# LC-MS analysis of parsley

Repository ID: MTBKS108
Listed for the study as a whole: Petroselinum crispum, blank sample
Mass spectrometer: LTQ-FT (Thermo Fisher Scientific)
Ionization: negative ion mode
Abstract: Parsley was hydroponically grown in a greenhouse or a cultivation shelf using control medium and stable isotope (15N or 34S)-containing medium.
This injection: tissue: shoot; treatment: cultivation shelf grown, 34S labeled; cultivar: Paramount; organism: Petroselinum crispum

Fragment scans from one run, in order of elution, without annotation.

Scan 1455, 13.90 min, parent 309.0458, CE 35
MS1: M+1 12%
* 128.0349 -> 9
* 132.8622 -> 12
* 143.0648 -> 10
* 162.0389 -> 11
* 175.1039 -> 3
* 179.0412 -> 20
* 179.9917 -> 2
* 210.1861 -> 5
* 254.0903 -> 87
* 255.1097 -> 19
* 272.1390 -> 100
* 273.0793 -> 19
* 290.0663 -> 73
* 291.1044 -> 14

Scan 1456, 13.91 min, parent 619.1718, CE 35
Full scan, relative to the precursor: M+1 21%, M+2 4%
* 317.1072 -> 3
* 361.0837 -> 2
* 393.2518 -> 3
* 411.2670 -> 7
* 429.2131 -> 86
* 453.3101 -> 6
* 471.2098 -> 40
* 493.1848 -> 2
* 525.2031 -> 12
* 543.2669 -> 55
* 569.2490 -> 4
* 575.3621 -> 5
* 587.2380 -> 100
* 601.2927 -> 24

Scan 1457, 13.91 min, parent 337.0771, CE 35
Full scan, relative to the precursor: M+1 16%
* 112.9266 -> 2
* 115.0167 -> 1
* 128.9785 -> 1
* 156.9358 -> 2
* 168.9942 -> 1
* 174.1535 -> 1
* 175.0700 -> 1
* 277.0946 -> 100

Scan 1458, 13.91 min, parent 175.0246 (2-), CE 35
* 58.9650 -> 2
* 70.8960 -> 7
* 72.9313 -> 3
* 84.9778 -> 4
* 86.9471 -> 2
* 100.8688 -> 3
* 113.0584 -> 8
* 114.9150 -> 100
* 126.9806 -> 3
* 128.9470 -> 1
* 130.9827 -> 5

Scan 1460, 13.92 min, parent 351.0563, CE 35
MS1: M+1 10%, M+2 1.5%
* 126.1424 -> 26
* 130.9491 -> 92
* 143.9841 -> 75
* 161.1062 -> 33
* 216.8178 -> 11
* 291.2063 -> 52
* 304.3687 -> 31
* 305.2950 -> 81
* 307.2148 -> 100
* 332.2472 -> 13

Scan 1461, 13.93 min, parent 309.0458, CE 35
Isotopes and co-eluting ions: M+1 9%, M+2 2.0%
* 128.0466 -> 10
* 132.9384 -> 10
* 143.0606 -> 9
* 162.0460 -> 10
* 179.0054 -> 17
* 180.0628 -> 2
* 197.1193 -> 2
* 210.1681 -> 5
* 254.1220 -> 87
* 255.2162 -> 21
* 272.1164 -> 100
* 273.1305 -> 20
* 290.1073 -> 81
* 291.0966 -> 15

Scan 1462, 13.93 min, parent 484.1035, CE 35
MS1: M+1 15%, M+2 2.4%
* 175.0953 -> 7
* 179.2066 -> 8
* 244.2312 -> 14
* 262.0321 -> 22
* 298.2115 -> 22
* 306.9925 -> 9
* 308.1070 -> 100
* 349.1417 -> 10
* 350.2429 -> 5
* 367.0011 -> 6
* 380.4282 -> 7
* 390.1530 -> 12
* 424.0551 -> 20
* 466.1986 -> 28

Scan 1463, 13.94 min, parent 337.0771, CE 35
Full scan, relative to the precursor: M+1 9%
* 112.8931 -> 1
* 114.9293 -> 1
* 157.0394 -> 2
* 169.0157 -> 2
* 174.0660 -> 1
* 175.0937 -> 2
* 277.1034 -> 100

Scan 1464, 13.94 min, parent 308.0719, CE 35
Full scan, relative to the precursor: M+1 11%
* 127.9676 -> 8
* 143.0333 -> 8
* 145.9967 -> 1
* 161.9797 -> 10
* 179.1100 -> 16
* 197.0717 -> 1
* 210.0336 -> 4
* 215.0484 -> 2
* 233.1758 -> 2
* 242.1818 -> 2
* 254.0552 -> 94
* 272.1077 -> 100
* 290.1129 -> 65

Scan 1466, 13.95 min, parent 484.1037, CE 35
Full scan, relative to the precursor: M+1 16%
* 229.2266 -> 5
* 308.1359 -> 100
* 337.1994 -> 8
* 350.1919 -> 4
* 383.3249 -> 4
* 394.3435 -> 3
* 400.0243 -> 7
* 402.2395 -> 3
* 424.0437 -> 5
* 440.0232 -> 5
* 453.3307 -> 3
* 454.4026 -> 6
* 465.0874 -> 5
* 466.0716 -> 5

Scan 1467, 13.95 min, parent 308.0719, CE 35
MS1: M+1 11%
* 128.0705 -> 8
* 142.9608 -> 9
* 162.0276 -> 12
* 170.9434 -> 1
* 179.0829 -> 19
* 185.0631 -> 2
* 197.1883 -> 1
* 210.1586 -> 6
* 215.1315 -> 1
* 254.1763 -> 92
* 272.1185 -> 100
* 290.1567 -> 72

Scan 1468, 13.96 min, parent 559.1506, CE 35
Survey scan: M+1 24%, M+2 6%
* 277.2768 -> 43
* 300.3251 -> 19
* 347.3232 -> 42
* 351.1854 -> 23
* 353.1395 -> 33
* 383.2003 -> 50
* 514.5598 -> 80
* 540.1987 -> 16
* 541.1918 -> 100

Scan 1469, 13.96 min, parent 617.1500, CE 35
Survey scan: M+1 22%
* 254.1176 -> 8
* 255.2087 -> 10
* 272.1702 -> 42
* 273.1671 -> 23
* 291.1548 -> 6
* 306.2180 -> 18
* 308.0178 -> 100
* 309.0997 -> 91
* 310.2472 -> 8
* 342.0997 -> 35
* 343.1749 -> 32
* 486.1234 -> 14
* 487.1999 -> 49
* 598.1935 -> 51

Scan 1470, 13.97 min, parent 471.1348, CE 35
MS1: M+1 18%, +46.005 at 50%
* 175.0129 -> 100
* 193.0933 -> 8
* 272.1854 -> 13
* 295.2925 -> 36
* 308.2505 -> 45
* 309.1258 -> 13
* 337.3279 -> 14
* 342.0325 -> 12
* 343.1822 -> 15
* 361.2812 -> 8
* 380.1907 -> 18
* 390.0104 -> 12
* 393.0867 -> 14
* 411.3002 -> 44

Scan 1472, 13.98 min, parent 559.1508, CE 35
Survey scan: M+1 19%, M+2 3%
* 174.9630 -> 31
* 285.2621 -> 36
* 345.8283 -> 28
* 347.0234 -> 100
* 444.3704 -> 68
* 498.3072 -> 43
* 499.4011 -> 18
* 516.3316 -> 28
* 541.4208 -> 33

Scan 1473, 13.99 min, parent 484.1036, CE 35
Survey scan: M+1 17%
* 191.0995 -> 1
* 218.0471 -> 1
* 274.0043 -> 3
* 286.1584 -> 1
* 308.0244 -> 100
* 345.9891 -> 3
* 350.0091 -> 7
* 367.2584 -> 1
* 397.0894 -> 2
* 421.9946 -> 1
* 440.2185 -> 2
* 448.1145 -> 2
* 465.3504 -> 3
* 466.3023 -> 3

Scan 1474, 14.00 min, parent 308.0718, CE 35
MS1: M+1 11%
* 128.0349 -> 8
* 143.0431 -> 9
* 146.1148 -> 1
* 162.0103 -> 8
* 179.0727 -> 20
* 197.1000 -> 1
* 210.1615 -> 6
* 214.9842 -> 2
* 228.2007 -> 1
* 232.9980 -> 1
* 242.1244 -> 1
* 254.1000 -> 90
* 272.1338 -> 100
* 290.0453 -> 71

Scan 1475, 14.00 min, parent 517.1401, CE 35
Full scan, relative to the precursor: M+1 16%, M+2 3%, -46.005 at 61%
* 272.0357 -> 12
* 400.4562 -> 25
* 499.2574 -> 100

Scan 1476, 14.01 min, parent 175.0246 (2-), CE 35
* 58.8523 -> 2
* 71.0205 -> 6
* 72.9464 -> 2
* 85.0087 -> 3
* 86.9827 -> 2
* 101.0369 -> 3
* 112.9966 -> 7
* 114.9070 -> 100
* 126.9077 -> 2
* 130.8761 -> 3
* 146.9274 -> 1

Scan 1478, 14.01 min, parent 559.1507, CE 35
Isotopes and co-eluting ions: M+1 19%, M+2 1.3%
* 237.1771 -> 4
* 305.9623 -> 14
* 325.2405 -> 12
* 338.3848 -> 5
* 339.0093 -> 6
* 342.0525 -> 15
* 349.0903 -> 35
* 368.0406 -> 25
* 379.1017 -> 7
* 383.1659 -> 100
* 449.1082 -> 11
* 484.1927 -> 4
* 527.5075 -> 15
* 541.0775 -> 15

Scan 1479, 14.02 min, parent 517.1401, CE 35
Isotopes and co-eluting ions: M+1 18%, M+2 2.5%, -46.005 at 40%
* 210.2545 -> 11
* 303.0392 -> 19
* 306.3676 -> 38
* 308.3212 -> 9
* 342.1350 -> 100
* 346.3494 -> 18
* 354.0190 -> 12
* 375.0483 -> 20
* 401.3188 -> 13
* 455.3964 -> 28
* 457.0470 -> 27
* 463.5215 -> 13
* 499.0276 -> 9

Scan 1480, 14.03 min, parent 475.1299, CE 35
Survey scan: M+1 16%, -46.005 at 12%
* 267.1576 -> 17
* 295.1354 -> 12
* 299.1060 -> 48
* 337.1960 -> 100
* 346.0937 -> 13
* 347.0673 -> 14
* 385.1021 -> 36
* 386.4305 -> 26
* 401.4604 -> 14
* 415.1107 -> 16
* 416.4129 -> 15
* 439.3222 -> 15
* 456.2996 -> 16
* 457.2147 -> 32

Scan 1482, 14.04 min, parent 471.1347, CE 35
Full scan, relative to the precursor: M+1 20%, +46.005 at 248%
* 174.9989 -> 100
* 295.0716 -> 33
* 308.1951 -> 16
* 309.0532 -> 10
* 317.0233 -> 4
* 337.1964 -> 15
* 349.1698 -> 4
* 360.4346 -> 3
* 378.1561 -> 8
* 399.1211 -> 3
* 409.8818 -> 9
* 411.1330 -> 15
* 423.2922 -> 3
* 453.2893 -> 14

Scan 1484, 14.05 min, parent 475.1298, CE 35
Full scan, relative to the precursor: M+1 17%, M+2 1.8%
* 132.9670 -> 20
* 174.8222 -> 45
* 299.1626 -> 31
* 302.2111 -> 16
* 303.2342 -> 34
* 328.9501 -> 20
* 337.3235 -> 100
* 339.1812 -> 12
* 342.2987 -> 14
* 346.0244 -> 37
* 385.0036 -> 36
* 396.8053 -> 17
* 456.3970 -> 21
* 457.3377 -> 65

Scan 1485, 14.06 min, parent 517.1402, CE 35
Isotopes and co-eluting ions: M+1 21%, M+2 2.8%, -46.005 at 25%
* 254.0559 -> 19
* 271.9299 -> 60
* 303.1552 -> 44
* 306.1843 -> 71
* 326.8249 -> 19
* 341.0978 -> 36
* 341.7700 -> 26
* 383.4077 -> 64
* 429.1254 -> 52
* 430.1141 -> 47
* 435.1301 -> 15
* 473.3524 -> 36
* 474.2429 -> 27
* 498.5626 -> 100

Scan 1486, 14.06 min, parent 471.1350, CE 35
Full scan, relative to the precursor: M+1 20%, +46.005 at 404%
* 175.0048 -> 100
* 203.1044 -> 3
* 295.1434 -> 35
* 297.0251 -> 3
* 309.0610 -> 4
* 321.1812 -> 2
* 337.1158 -> 23
* 339.0114 -> 2
* 341.2315 -> 4
* 393.3009 -> 4
* 411.3878 -> 6
* 421.1272 -> 2
* 440.8955 -> 2
* 453.2404 -> 4

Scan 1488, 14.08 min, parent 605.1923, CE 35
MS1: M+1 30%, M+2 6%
* 215.0335 -> 4
* 265.1792 -> 13
* 283.1985 -> 11
* 317.1779 -> 6
* 329.2432 -> 3
* 397.2127 -> 10
* 415.3147 -> 20
* 429.2238 -> 6
* 473.2682 -> 3
* 485.2856 -> 4
* 544.4393 -> 12
* 545.2922 -> 4
* 573.2388 -> 100
* 587.4821 -> 8

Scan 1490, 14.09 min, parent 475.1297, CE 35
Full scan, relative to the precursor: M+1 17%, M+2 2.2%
* 132.9562 -> 31
* 175.0732 -> 17
* 203.1973 -> 17
* 209.0254 -> 17
* 299.0051 -> 16
* 303.0407 -> 26
* 337.0932 -> 100
* 339.1695 -> 15
* 341.1942 -> 27
* 342.9735 -> 23
* 415.2207 -> 19
* 431.4688 -> 42
* 439.2293 -> 23
* 457.0682 -> 41

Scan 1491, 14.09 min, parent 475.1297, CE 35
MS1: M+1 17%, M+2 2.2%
* 286.9420 -> 14
* 300.2389 -> 34
* 307.8247 -> 21
* 337.0917 -> 17
* 338.3460 -> 16
* 340.2946 -> 10
* 340.9198 -> 12
* 342.1068 -> 70
* 353.3447 -> 16
* 368.1722 -> 10
* 372.0122 -> 11
* 389.2956 -> 100
* 457.3434 -> 43
* 458.2184 -> 66

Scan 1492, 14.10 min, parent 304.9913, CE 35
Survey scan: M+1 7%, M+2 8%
* 114.9757 -> 9
* 132.8827 -> 100
* 245.0237 -> 1

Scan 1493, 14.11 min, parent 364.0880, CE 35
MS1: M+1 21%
* 114.9462 -> 2
* 141.8601 -> 3
* 170.0757 -> 2
* 175.0319 -> 49
* 188.0690 -> 100
* 303.8868 -> 11
* 320.1095 -> 2
* 346.1786 -> 5

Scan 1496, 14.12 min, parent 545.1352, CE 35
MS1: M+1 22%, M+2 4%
* 174.8609 -> 17
* 203.1627 -> 50
* 341.0825 -> 10
* 356.2062 -> 17
* 368.1648 -> 9
* 369.0055 -> 100
* 381.2466 -> 13
* 409.1585 -> 57
* 422.0449 -> 14
* 423.2272 -> 14
* 481.0327 -> 38
* 494.0217 -> 17
* 501.2609 -> 22
* 527.3840 -> 71

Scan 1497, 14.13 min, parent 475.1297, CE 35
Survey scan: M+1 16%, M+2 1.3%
* 203.1931 -> 17
* 219.2234 -> 9
* 287.1175 -> 16
* 300.1037 -> 13
* 308.2510 -> 10
* 316.9964 -> 13
* 360.1702 -> 9
* 370.8599 -> 9
* 386.2374 -> 15
* 387.9909 -> 14
* 389.0473 -> 100
* 430.1003 -> 23
* 457.0406 -> 17
* 457.8700 -> 21

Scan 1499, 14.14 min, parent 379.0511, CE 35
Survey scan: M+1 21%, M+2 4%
* 133.0429 -> 17
* 192.9540 -> 3
* 203.0122 -> 100
* 206.9790 -> 3
* 215.0864 -> 2
* 217.1035 -> 3
* 241.0760 -> 3
* 252.9911 -> 3
* 301.1172 -> 3
* 317.3943 -> 6
* 318.9113 -> 12
* 335.0751 -> 4
* 341.2141 -> 5
* 361.1309 -> 10

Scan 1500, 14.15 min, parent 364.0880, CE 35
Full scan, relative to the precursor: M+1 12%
* 114.9366 -> 4
* 133.0391 -> 3
* 142.0555 -> 2
* 144.0803 -> 2
* 175.0057 -> 71
* 188.0658 -> 100
* 213.1572 -> 2
* 235.0931 -> 4
* 274.3154 -> 3
* 303.9414 -> 20
* 312.1693 -> 1
* 319.8767 -> 4
* 334.1810 -> 2
* 346.1922 -> 3

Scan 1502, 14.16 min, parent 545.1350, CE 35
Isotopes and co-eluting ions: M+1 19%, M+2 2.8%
* 202.9926 -> 100
* 306.3092 -> 7
* 365.1216 -> 9
* 369.1983 -> 55
* 411.1230 -> 6
* 413.1758 -> 10
* 422.2929 -> 12
* 428.2052 -> 42
* 471.0905 -> 16
* 483.2628 -> 22
* 501.9547 -> 25
* 503.0533 -> 12
* 527.3553 -> 18
* 527.9595 -> 18

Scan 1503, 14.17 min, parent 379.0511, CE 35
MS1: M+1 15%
* 132.9555 -> 10
* 188.0771 -> 4
* 203.0883 -> 100
* 207.2318 -> 1
* 295.3256 -> 1
* 319.1112 -> 8
* 334.8070 -> 3
* 341.2864 -> 5
* 343.0585 -> 2
* 360.7302 -> 1

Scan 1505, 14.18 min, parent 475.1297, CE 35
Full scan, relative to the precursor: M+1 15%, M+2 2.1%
* 133.9676 -> 64
* 203.2123 -> 77
* 204.0882 -> 33
* 300.0388 -> 36
* 338.1120 -> 33
* 342.0877 -> 100
* 354.0322 -> 27
* 377.2375 -> 32
* 389.1029 -> 90
* 427.1382 -> 40
* 432.1810 -> 41
* 440.3992 -> 17
* 457.3016 -> 18
* 458.1984 -> 55

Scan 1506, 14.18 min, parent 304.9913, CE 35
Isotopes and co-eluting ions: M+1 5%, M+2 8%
* 115.0044 -> 8
* 132.9028 -> 100
* 245.0449 -> 1

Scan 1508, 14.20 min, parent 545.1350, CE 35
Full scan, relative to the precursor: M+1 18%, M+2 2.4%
* 160.8749 -> 2
* 199.8777 -> 7
* 203.0594 -> 100
* 251.2205 -> 6
* 273.3328 -> 3
* 318.9768 -> 21
* 355.1998 -> 2
* 369.3308 -> 29
* 417.0551 -> 9
* 422.1343 -> 9
* 498.8792 -> 14
* 528.3016 -> 13

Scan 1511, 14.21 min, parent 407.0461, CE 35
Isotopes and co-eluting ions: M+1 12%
* 155.1272 -> 7
* 197.1936 -> 12
* 202.9967 -> 100
* 215.0032 -> 19
* 244.9500 -> 9
* 288.1405 -> 25
* 291.2494 -> 8
* 300.8906 -> 31
* 309.2068 -> 92
* 316.3310 -> 36
* 331.2145 -> 4
* 366.3415 -> 4
* 389.1298 -> 39

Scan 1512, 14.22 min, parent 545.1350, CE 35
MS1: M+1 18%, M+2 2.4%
* 203.0346 -> 100
* 204.1406 -> 27
* 208.1401 -> 9
* 336.0590 -> 5
* 342.0298 -> 13
* 369.8996 -> 17
* 384.1695 -> 5
* 388.3613 -> 9
* 412.2170 -> 6
* 440.0936 -> 7
* 452.0391 -> 8
* 463.8901 -> 13
* 502.3233 -> 5
* 515.3777 -> 5

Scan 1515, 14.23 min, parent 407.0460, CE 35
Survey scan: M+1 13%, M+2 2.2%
* 203.0140 -> 100
* 214.9885 -> 20
* 235.1607 -> 8
* 263.9472 -> 14
* 272.9877 -> 9
* 331.2336 -> 11
* 349.1186 -> 4
* 363.0520 -> 10

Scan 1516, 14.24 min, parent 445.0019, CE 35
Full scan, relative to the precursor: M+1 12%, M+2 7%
* 203.0226 -> 100
* 241.0821 -> 1

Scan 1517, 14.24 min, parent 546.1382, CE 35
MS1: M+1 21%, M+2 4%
* 203.0252 -> 100
* 203.9802 -> 99
* 342.3220 -> 28
* 360.0789 -> 26
* 362.3099 -> 14
* 423.2921 -> 12
* 430.8858 -> 39
* 438.1867 -> 11
* 504.2673 -> 8
* 528.2237 -> 63

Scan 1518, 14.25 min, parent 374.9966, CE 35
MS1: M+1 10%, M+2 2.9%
* 114.9023 -> 1
* 133.0088 -> 16
* 202.9941 -> 100
* 240.9784 -> 6

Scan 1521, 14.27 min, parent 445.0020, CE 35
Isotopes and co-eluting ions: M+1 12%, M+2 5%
* 202.9920 -> 100
* 241.0387 -> 1

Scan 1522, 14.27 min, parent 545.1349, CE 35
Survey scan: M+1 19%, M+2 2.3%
* 202.9869 -> 100
* 203.9983 -> 8
* 213.1108 -> 6
* 274.1513 -> 2
* 337.2811 -> 6
* 342.1996 -> 10
* 456.0820 -> 8
* 471.9744 -> 17
* 510.0869 -> 71
* 528.3076 -> 9

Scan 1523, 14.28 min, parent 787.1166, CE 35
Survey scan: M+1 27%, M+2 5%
* 295.0585 -> 7
* 315.3082 -> 3
* 383.0882 -> 10
* 427.0767 -> 37
* 445.0917 -> 100
* 490.4294 -> 3
* 499.1360 -> 2
* 521.0463 -> 14
* 583.2695 -> 9
* 619.2961 -> 6
* 654.5070 -> 6
* 672.3381 -> 13
* 683.4511 -> 10
* 687.5778 -> 17

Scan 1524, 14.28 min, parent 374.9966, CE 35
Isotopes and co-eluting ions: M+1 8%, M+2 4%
* 114.9893 -> 2
* 132.9953 -> 17
* 203.0922 -> 100
* 241.0117 -> 7

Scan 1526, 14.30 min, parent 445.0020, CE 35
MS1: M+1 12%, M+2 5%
* 202.9769 -> 100

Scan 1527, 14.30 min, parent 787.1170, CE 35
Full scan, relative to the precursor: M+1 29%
* 315.0800 -> 5
* 382.9174 -> 5
* 417.0338 -> 4
* 426.1509 -> 5
* 427.0944 -> 86
* 445.1710 -> 100
* 521.0574 -> 12
* 545.0700 -> 5
* 561.6205 -> 3
* 565.2571 -> 4
* 603.1986 -> 4
* 607.2923 -> 2
* 683.3223 -> 11
* 768.4278 -> 3

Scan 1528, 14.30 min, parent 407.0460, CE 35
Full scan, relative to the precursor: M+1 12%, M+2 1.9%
* 202.9706 -> 58
* 203.9787 -> 100
* 227.2713 -> 4
* 228.2363 -> 2
* 235.8077 -> 4
* 245.9548 -> 2
* 273.2573 -> 4
* 273.9477 -> 2
* 308.0533 -> 3
* 320.0786 -> 3
* 347.2928 -> 2
* 364.1079 -> 15
* 378.1005 -> 2
* 390.3013 -> 8

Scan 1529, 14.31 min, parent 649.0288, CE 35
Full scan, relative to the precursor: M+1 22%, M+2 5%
* 203.2176 -> 6
* 225.1863 -> 4
* 382.8141 -> 5
* 384.9223 -> 8
* 427.0990 -> 34
* 445.0964 -> 100
* 472.3016 -> 3
* 473.3373 -> 11
* 483.2979 -> 2
* 503.1434 -> 2
* 514.9512 -> 5
* 516.5290 -> 5
* 588.6442 -> 5
* 630.4337 -> 11

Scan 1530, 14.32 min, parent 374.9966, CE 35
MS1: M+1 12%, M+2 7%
* 115.0388 -> 1
* 133.0284 -> 17
* 202.9802 -> 100
* 241.1147 -> 8
* 313.0836 -> 1

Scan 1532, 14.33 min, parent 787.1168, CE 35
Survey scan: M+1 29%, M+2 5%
* 295.2122 -> 4
* 315.1141 -> 10
* 382.9341 -> 17
* 427.0877 -> 23
* 445.1029 -> 100
* 465.3429 -> 3
* 545.2812 -> 4
* 582.1996 -> 9
* 582.8968 -> 11
* 649.2966 -> 7
* 657.1217 -> 4
* 683.2105 -> 4
* 708.4172 -> 8
* 769.1386 -> 7

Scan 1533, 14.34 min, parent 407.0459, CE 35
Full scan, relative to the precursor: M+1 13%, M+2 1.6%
* 147.9496 -> 4
* 203.0115 -> 61
* 204.0680 -> 100
* 232.1704 -> 3
* 251.2003 -> 2
* 273.1838 -> 6
* 308.0508 -> 7
* 346.2617 -> 3
* 365.0456 -> 2
* 390.2420 -> 3

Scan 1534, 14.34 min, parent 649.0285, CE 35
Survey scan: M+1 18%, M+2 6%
* 353.0159 -> 10
* 403.2408 -> 2
* 423.2202 -> 4
* 427.1873 -> 38
* 445.1318 -> 100
* 472.3630 -> 8
* 473.3351 -> 7
* 482.3829 -> 3
* 497.4407 -> 4
* 514.9338 -> 4
* 570.2222 -> 12
* 588.3299 -> 11
* 617.2249 -> 6
* 630.6837 -> 17

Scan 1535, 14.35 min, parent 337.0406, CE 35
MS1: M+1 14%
* 112.8881 -> 1
* 114.9409 -> 2
* 156.8617 -> 2
* 169.0706 -> 1
* 173.9462 -> 2
* 175.0953 -> 1
* 277.1217 -> 100
* 319.2830 -> 1

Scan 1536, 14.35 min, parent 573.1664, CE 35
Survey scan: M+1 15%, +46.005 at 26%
* 202.9156 -> 43
* 236.1092 -> 16
* 243.2139 -> 35
* 353.1963 -> 20
* 369.0081 -> 76
* 386.9460 -> 76
* 393.0730 -> 74
* 413.2098 -> 26
* 430.8945 -> 23
* 439.1821 -> 54
* 537.5566 -> 54
* 555.0775 -> 100

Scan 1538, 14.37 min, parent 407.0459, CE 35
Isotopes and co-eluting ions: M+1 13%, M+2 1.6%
* 202.9542 -> 88
* 204.0520 -> 100
* 253.0616 -> 2
* 273.2029 -> 14
* 288.0677 -> 3
* 289.9756 -> 1
* 302.9571 -> 1
* 304.2595 -> 3
* 308.1985 -> 2
* 361.0177 -> 1
* 369.2583 -> 5

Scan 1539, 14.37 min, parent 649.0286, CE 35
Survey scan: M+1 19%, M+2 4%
* 305.1119 -> 6
* 321.2465 -> 10
* 413.4007 -> 6
* 427.1242 -> 46
* 444.0050 -> 8
* 445.0923 -> 100
* 472.3771 -> 28
* 509.4892 -> 14
* 569.3501 -> 7
* 573.1602 -> 18
* 589.1487 -> 7
* 613.0529 -> 8
* 616.5513 -> 11
* 630.3665 -> 12

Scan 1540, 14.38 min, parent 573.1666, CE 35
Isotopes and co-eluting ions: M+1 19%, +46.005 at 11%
* 185.0832 -> 9
* 330.8516 -> 41
* 371.1837 -> 38
* 385.4044 -> 33
* 426.2075 -> 23
* 431.0890 -> 100
* 438.8926 -> 17
* 453.2338 -> 33
* 455.4365 -> 24
* 456.2141 -> 33
* 458.3539 -> 91
* 499.8021 -> 63
* 529.2681 -> 47
* 555.1885 -> 16

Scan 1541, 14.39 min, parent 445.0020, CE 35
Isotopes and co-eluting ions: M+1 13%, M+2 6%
* 202.9522 -> 100
* 204.0593 -> 90
* 428.2321 -> 2

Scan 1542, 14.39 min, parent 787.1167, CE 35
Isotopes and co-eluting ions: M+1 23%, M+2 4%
* 240.9833 -> 23
* 317.1469 -> 57
* 414.3081 -> 14
* 427.0381 -> 81
* 445.1424 -> 100
* 446.1122 -> 80
* 498.4081 -> 41
* 499.1111 -> 49
* 584.3832 -> 46
* 587.6653 -> 97
* 758.5643 -> 14
* 770.5811 -> 39

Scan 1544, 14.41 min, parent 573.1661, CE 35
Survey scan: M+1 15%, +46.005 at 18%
* 331.2134 -> 10
* 381.2545 -> 14
* 397.2197 -> 38
* 399.9015 -> 14
* 401.4079 -> 100
* 431.2224 -> 38
* 468.8838 -> 93
* 511.1992 -> 17
* 537.1887 -> 35
* 555.4542 -> 66
* 556.7225 -> 29

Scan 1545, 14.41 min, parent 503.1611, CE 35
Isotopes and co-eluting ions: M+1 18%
* 158.0733 -> 20
* 179.0984 -> 95
* 202.9755 -> 62
* 237.2449 -> 21
* 299.1335 -> 24
* 316.8924 -> 28
* 324.9330 -> 60
* 386.9366 -> 100
* 397.1362 -> 42
* 399.1082 -> 82
* 429.4071 -> 28
* 431.1092 -> 17
* 466.5435 -> 85
* 484.9515 -> 97

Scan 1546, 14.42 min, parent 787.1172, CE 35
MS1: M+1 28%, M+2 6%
* 315.1474 -> 23
* 384.1123 -> 65
* 399.1586 -> 24
* 415.9684 -> 17
* 427.0620 -> 22
* 427.9342 -> 72
* 431.2275 -> 13
* 445.2643 -> 100
* 446.0682 -> 42
* 505.7192 -> 30
* 516.1794 -> 21
* 627.5383 -> 29
* 671.5881 -> 18
* 701.1954 -> 60

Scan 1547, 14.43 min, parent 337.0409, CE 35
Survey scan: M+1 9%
* 110.8734 -> 1
* 112.9306 -> 1
* 115.0554 -> 2
* 157.0261 -> 3
* 173.9059 -> 1
* 175.0634 -> 2
* 277.1677 -> 100
* 319.2831 -> 3

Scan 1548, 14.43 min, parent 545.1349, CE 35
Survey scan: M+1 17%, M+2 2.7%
* 203.1497 -> 4
* 204.0904 -> 7
* 205.1341 -> 2
* 265.0800 -> 5
* 271.8642 -> 3
* 305.1514 -> 2
* 342.9600 -> 8
* 361.1134 -> 2
* 375.1132 -> 6
* 397.2133 -> 8
* 413.0768 -> 100
* 424.1397 -> 2
* 443.1414 -> 2
* 529.2601 -> 4

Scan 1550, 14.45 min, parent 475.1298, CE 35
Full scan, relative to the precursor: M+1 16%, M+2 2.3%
* 132.9787 -> 7
* 168.9706 -> 16
* 191.1797 -> 25
* 202.9933 -> 93
* 241.0453 -> 43
* 283.0665 -> 7
* 336.8755 -> 12
* 341.2814 -> 92
* 349.1073 -> 6
* 359.0791 -> 19
* 428.8119 -> 15
* 431.1762 -> 41
* 457.2997 -> 100

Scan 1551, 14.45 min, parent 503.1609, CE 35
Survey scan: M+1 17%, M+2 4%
* 203.0959 -> 35
* 221.2739 -> 18
* 299.2251 -> 28
* 327.1181 -> 23
* 331.0815 -> 20
* 346.0237 -> 19
* 359.2752 -> 28
* 369.1855 -> 24
* 370.9705 -> 15
* 398.8181 -> 34
* 414.9804 -> 37
* 441.0062 -> 18
* 459.3663 -> 18
* 485.2168 -> 100

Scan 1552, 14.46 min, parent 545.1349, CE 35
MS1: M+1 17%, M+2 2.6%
* 202.8800 -> 7
* 208.2156 -> 2
* 305.2671 -> 3
* 315.3444 -> 6
* 351.1013 -> 2
* 355.0634 -> 3
* 375.0026 -> 6
* 381.2236 -> 3
* 394.9845 -> 7
* 412.3800 -> 21
* 413.1572 -> 100
* 449.1747 -> 3
* 455.0564 -> 13
* 530.5248 -> 3

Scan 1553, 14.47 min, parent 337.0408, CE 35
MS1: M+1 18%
* 113.0545 -> 1
* 114.9512 -> 2
* 156.9789 -> 3
* 169.0909 -> 2
* 174.9818 -> 2
* 203.0888 -> 2
* 277.0900 -> 100
* 319.0723 -> 4

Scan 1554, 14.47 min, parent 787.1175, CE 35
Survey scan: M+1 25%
* 428.1250 -> 100
* 444.9727 -> 41
* 461.1890 -> 14
* 520.2083 -> 8
* 522.0931 -> 17
* 561.3998 -> 51
* 580.1863 -> 26
* 583.7747 -> 99
* 632.1324 -> 13
* 648.3499 -> 46
* 654.7924 -> 19
* 705.7971 -> 17
* 755.7547 -> 35
* 770.2431 -> 17

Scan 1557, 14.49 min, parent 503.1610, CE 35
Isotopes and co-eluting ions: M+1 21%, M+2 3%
* 146.9220 -> 22
* 285.8890 -> 44
* 298.8066 -> 21
* 323.1680 -> 43
* 327.1383 -> 34
* 369.8643 -> 26
* 391.2235 -> 37
* 405.2827 -> 64
* 423.2385 -> 37
* 431.2422 -> 58
* 438.7215 -> 26
* 466.4026 -> 29
* 484.6669 -> 100
* 485.4100 -> 57

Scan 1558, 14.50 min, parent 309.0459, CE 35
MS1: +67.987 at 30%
* 114.8914 -> 4
* 127.8777 -> 2
* 133.0284 -> 39
* 142.8864 -> 5
* 161.8849 -> 4
* 172.9263 -> 3
* 175.0521 -> 10
* 179.0049 -> 5
* 254.0955 -> 23
* 255.2138 -> 13
* 272.1390 -> 28
* 273.0821 -> 11
* 290.0277 -> 20
* 291.0868 -> 100

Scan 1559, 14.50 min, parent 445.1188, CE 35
* 202.9935 -> 100
* 241.0170 -> 1

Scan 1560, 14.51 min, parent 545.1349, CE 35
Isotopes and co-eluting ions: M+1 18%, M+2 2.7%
* 203.1567 -> 1
* 204.1258 -> 3
* 322.8300 -> 2
* 325.0789 -> 1
* 332.8434 -> 1
* 343.1379 -> 1
* 374.9562 -> 13
* 412.9985 -> 100
* 419.2461 -> 1
* 440.8845 -> 1
* 443.0884 -> 2
* 448.7323 -> 1
* 517.4971 -> 2
* 529.2668 -> 2

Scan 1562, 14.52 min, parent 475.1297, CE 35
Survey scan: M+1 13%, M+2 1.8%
* 133.0369 -> 93
* 171.0328 -> 48
* 214.9911 -> 13
* 254.3083 -> 29
* 307.3027 -> 26
* 337.1608 -> 28
* 341.1761 -> 97
* 359.0811 -> 43
* 364.0637 -> 11
* 371.0411 -> 68
* 386.9156 -> 26
* 411.0898 -> 41
* 444.1327 -> 15
* 456.9299 -> 100

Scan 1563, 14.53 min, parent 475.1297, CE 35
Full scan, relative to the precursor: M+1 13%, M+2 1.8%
* 271.0955 -> 28
* 283.0563 -> 33
* 333.8601 -> 26
* 341.0496 -> 23
* 342.0770 -> 100
* 343.7506 -> 45
* 359.3691 -> 38
* 371.7201 -> 31
* 374.3218 -> 20
* 386.4755 -> 32
* 388.9731 -> 40
* 406.2468 -> 25
* 457.0583 -> 25
* 458.0912 -> 39

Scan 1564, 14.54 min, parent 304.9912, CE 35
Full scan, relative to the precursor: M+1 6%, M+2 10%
* 114.9583 -> 7
* 132.9303 -> 100
* 245.0855 -> 1

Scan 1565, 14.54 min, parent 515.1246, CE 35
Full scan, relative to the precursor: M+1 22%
* 207.1859 -> 30
* 291.0425 -> 18
* 321.1636 -> 16
* 339.1207 -> 40
* 341.2641 -> 16
* 347.0470 -> 9
* 380.9256 -> 100
* 410.8436 -> 18
* 416.8229 -> 19
* 453.4133 -> 37
* 455.3923 -> 27
* 470.8919 -> 17
* 479.3355 -> 13
* 497.1513 -> 69

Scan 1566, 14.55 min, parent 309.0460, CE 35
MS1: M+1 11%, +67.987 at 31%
* 115.0224 -> 2
* 128.0385 -> 7
* 132.9342 -> 49
* 143.0538 -> 4
* 162.0585 -> 4
* 172.9595 -> 2
* 175.0054 -> 8
* 179.1382 -> 7
* 254.0565 -> 32
* 255.2736 -> 12
* 272.1006 -> 42
* 273.1514 -> 16
* 290.0987 -> 23
* 291.0484 -> 100

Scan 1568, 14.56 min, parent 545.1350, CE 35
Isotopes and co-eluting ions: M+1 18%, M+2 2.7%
* 203.1167 -> 100
* 228.2200 -> 14
* 241.0472 -> 9
* 281.0379 -> 4
* 332.9893 -> 27
* 335.0087 -> 13
* 369.1550 -> 13
* 373.2700 -> 25
* 403.3533 -> 4
* 411.0999 -> 3
* 429.3309 -> 4
* 444.9477 -> 2
* 465.1896 -> 6
* 527.3840 -> 66

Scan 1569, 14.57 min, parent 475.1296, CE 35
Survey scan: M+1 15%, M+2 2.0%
* 132.8316 -> 32
* 231.0858 -> 34
* 254.0870 -> 19
* 307.8616 -> 19
* 329.1667 -> 33
* 333.0115 -> 21
* 341.3471 -> 33
* 342.2870 -> 41
* 361.3382 -> 24
* 372.0719 -> 25
* 389.1281 -> 21
* 413.9562 -> 25
* 439.3427 -> 22
* 458.0891 -> 100

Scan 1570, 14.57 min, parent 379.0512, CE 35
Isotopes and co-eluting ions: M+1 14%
* 132.9383 -> 7
* 202.9994 -> 100
* 204.9771 -> 2
* 238.1359 -> 4
* 240.9705 -> 9
* 244.9766 -> 3
* 274.9808 -> 35
* 290.9894 -> 3
* 319.0437 -> 31
* 324.9245 -> 3
* 335.1416 -> 6
* 337.7395 -> 2
* 341.0362 -> 16
* 360.9718 -> 27

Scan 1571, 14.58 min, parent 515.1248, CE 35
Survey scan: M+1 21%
* 206.9148 -> 27
* 302.9071 -> 10
* 321.0777 -> 42
* 339.2488 -> 8
* 341.2524 -> 6
* 343.2368 -> 45
* 380.4440 -> 12
* 381.2426 -> 100
* 436.6817 -> 15
* 470.0580 -> 22
* 471.0821 -> 9
* 471.8746 -> 4
* 497.3831 -> 7

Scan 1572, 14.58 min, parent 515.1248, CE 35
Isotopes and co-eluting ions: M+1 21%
* 337.0571 -> 49
* 383.0396 -> 98
* 397.3276 -> 38
* 401.2456 -> 9
* 402.0941 -> 9
* 411.1538 -> 21
* 419.4147 -> 13
* 427.0478 -> 14
* 431.2346 -> 12
* 455.3501 -> 18
* 473.2121 -> 13
* 482.0581 -> 14
* 487.1760 -> 22
* 499.0405 -> 100

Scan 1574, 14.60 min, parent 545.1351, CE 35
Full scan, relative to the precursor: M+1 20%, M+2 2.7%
* 203.1039 -> 100
* 237.9634 -> 5
* 323.9883 -> 5
* 333.1638 -> 23
* 372.9461 -> 3
* 412.0325 -> 5
* 425.4619 -> 4
* 429.4200 -> 17
* 439.1205 -> 22

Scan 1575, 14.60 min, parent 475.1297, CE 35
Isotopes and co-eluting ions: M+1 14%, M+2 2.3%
* 221.0492 -> 35
* 241.2670 -> 27
* 306.3268 -> 30
* 341.2405 -> 60
* 342.0154 -> 58
* 361.3655 -> 27
* 371.9706 -> 58
* 377.9002 -> 43
* 386.2740 -> 52
* 389.3334 -> 67
* 409.4653 -> 39
* 431.9704 -> 41
* 441.4121 -> 31
* 458.0301 -> 100
